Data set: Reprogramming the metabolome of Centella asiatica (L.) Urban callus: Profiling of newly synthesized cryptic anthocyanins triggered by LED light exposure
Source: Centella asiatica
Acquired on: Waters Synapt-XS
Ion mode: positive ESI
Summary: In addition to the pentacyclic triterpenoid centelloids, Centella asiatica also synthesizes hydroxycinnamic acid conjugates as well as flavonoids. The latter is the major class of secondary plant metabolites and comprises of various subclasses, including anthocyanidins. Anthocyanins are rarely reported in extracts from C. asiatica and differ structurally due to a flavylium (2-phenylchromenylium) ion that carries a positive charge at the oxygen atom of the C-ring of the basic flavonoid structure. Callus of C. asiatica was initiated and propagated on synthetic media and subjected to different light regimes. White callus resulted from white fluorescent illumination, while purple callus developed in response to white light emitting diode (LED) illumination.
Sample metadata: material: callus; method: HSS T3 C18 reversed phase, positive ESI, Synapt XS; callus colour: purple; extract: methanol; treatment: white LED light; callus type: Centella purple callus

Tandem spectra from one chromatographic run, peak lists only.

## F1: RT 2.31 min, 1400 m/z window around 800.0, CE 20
[105.0267 [0.200]; 127.0465 [0.322]; 145.0602 [0.424]; 166.0990 [1.000]; 231.0650 [0.204]; 249.0794 [0.743]; 249.0982 [0.150]; 312.1385 [0.119]; 312.1516 [0.160]; 312.1628 [0.137]; 317.1062 [0.390]; 333.0689 [0.073]; 333.0860 [0.047]; 333.0969 [0.045]]

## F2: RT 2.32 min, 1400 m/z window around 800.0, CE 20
[105.0253 [0.221]; 127.0426 [0.261]; 127.0492 [0.291]; 145.0532 [0.333]; 145.0648 [0.288]; 166.0984 [1.000]; 167.0956 [0.105]; 167.1049 [0.167]; 227.1119 [0.132]; 231.0669 [0.156]; 249.0793 [0.429]; 312.1429 [0.113]; 312.1683 [0.085]; 317.0782 [0.150]; 317.1032 [0.346]; 318.1042 [0.057]; 318.1192 [0.082]]

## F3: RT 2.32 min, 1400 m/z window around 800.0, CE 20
[105.0272 [0.227]; 127.0357 [0.057]; 127.0474 [0.417]; 145.0543 [0.319]; 145.0643 [0.423]; 166.0968 [1.000]; 231.0592 [0.156]; 249.0789 [0.425]; 312.1102 [0.029]; 312.1487 [0.245]; 312.1861 [0.043]; 317.0632 [0.052]; 317.1064 [0.399]; 317.1337 [0.061]; 317.1508 [0.013]; 333.0839 [0.091]; 333.1069 [0.022]]

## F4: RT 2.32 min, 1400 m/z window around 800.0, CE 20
[105.0263 [0.551]; 127.0480 [0.634]; 145.0595 [0.657]; 166.0992 [1.000]; 167.1013 [0.187]; 231.0621 [0.296]; 249.0714 [0.525]; 249.0844 [0.507]; 312.1197 [0.055]; 312.1479 [0.301]; 312.1623 [0.146]; 312.1767 [0.050]; 317.1086 [0.545]; 317.1452 [0.044]]

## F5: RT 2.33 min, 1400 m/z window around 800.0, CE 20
[105.0287 [0.295]; 127.0485 [0.358]; 145.0597 [0.301]; 166.0989 [1.000]; 231.0580 [0.082]; 231.0723 [0.191]; 249.0802 [0.423]; 312.1240 [0.020]; 312.1534 [0.107]; 312.1692 [0.034]; 317.0813 [0.143]; 317.1074 [0.398]; 317.1343 [0.093]]

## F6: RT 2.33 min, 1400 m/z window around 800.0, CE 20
[105.0270 [0.405]; 127.0445 [0.326]; 127.0510 [0.393]; 145.0601 [0.575]; 166.0991 [1.000]; 231.0656 [0.278]; 249.0791 [0.566]; 312.1433 [0.098]; 312.1588 [0.098]; 317.0723 [0.113]; 317.1061 [0.526]]

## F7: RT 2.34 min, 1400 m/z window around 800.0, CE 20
[105.0267 [0.323]; 127.0353 [0.151]; 127.0471 [0.442]; 145.0579 [0.543]; 166.0992 [1.000]; 231.0728 [0.175]; 249.0810 [0.462]; 312.1398 [0.098]; 312.1607 [0.077]; 317.0745 [0.074]; 317.1019 [0.334]; 317.1145 [0.322]; 333.0838 [0.069]]

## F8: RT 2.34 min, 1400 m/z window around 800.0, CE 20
[105.0245 [0.301]; 127.0459 [0.253]; 145.0561 [0.367]; 166.0981 [1.000]; 231.0585 [0.140]; 231.0690 [0.171]; 249.0794 [0.453]; 250.0840 [0.129]; 312.1171 [0.021]; 312.1509 [0.131]; 312.1839 [0.036]; 317.0787 [0.139]; 317.1055 [0.388]; 333.0721 [0.045]; 333.0871 [0.074]]

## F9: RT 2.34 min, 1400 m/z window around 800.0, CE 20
[105.0250 [0.232]; 127.0468 [0.423]; 145.0601 [0.419]; 166.0980 [1.000]; 231.0642 [0.114]; 231.0745 [0.144]; 249.0800 [0.405]; 312.1260 [0.042]; 312.1435 [0.080]; 312.1627 [0.036]; 317.0757 [0.085]; 317.0957 [0.331]; 317.1112 [0.305]]

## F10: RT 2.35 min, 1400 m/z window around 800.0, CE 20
[105.0271 [0.275]; 127.0450 [0.345]; 145.0581 [0.406]; 166.0961 [1.000]; 167.1000 [0.169]; 167.1086 [0.138]; 231.0679 [0.267]; 249.0793 [0.573]; 312.1171 [0.016]; 312.1465 [0.193]; 312.1698 [0.060]; 317.0824 [0.151]; 317.1065 [0.312]]

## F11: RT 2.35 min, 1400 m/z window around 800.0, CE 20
[105.0257 [0.235]; 127.0479 [0.416]; 145.0601 [0.426]; 166.0982 [1.000]; 231.0705 [0.124]; 249.0802 [0.362]; 312.1509 [0.106]; 312.1631 [0.156]; 317.0787 [0.091]; 317.1062 [0.342]]

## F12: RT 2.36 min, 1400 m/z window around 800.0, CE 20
[105.0266 [0.343]; 127.0471 [0.407]; 145.0583 [0.426]; 166.0988 [1.000]; 231.0626 [0.124]; 231.0738 [0.136]; 249.0791 [0.379]; 312.1240 [0.016]; 312.1515 [0.146]; 317.0603 [0.045]; 317.0818 [0.082]; 317.1120 [0.243]; 317.1407 [0.025]]
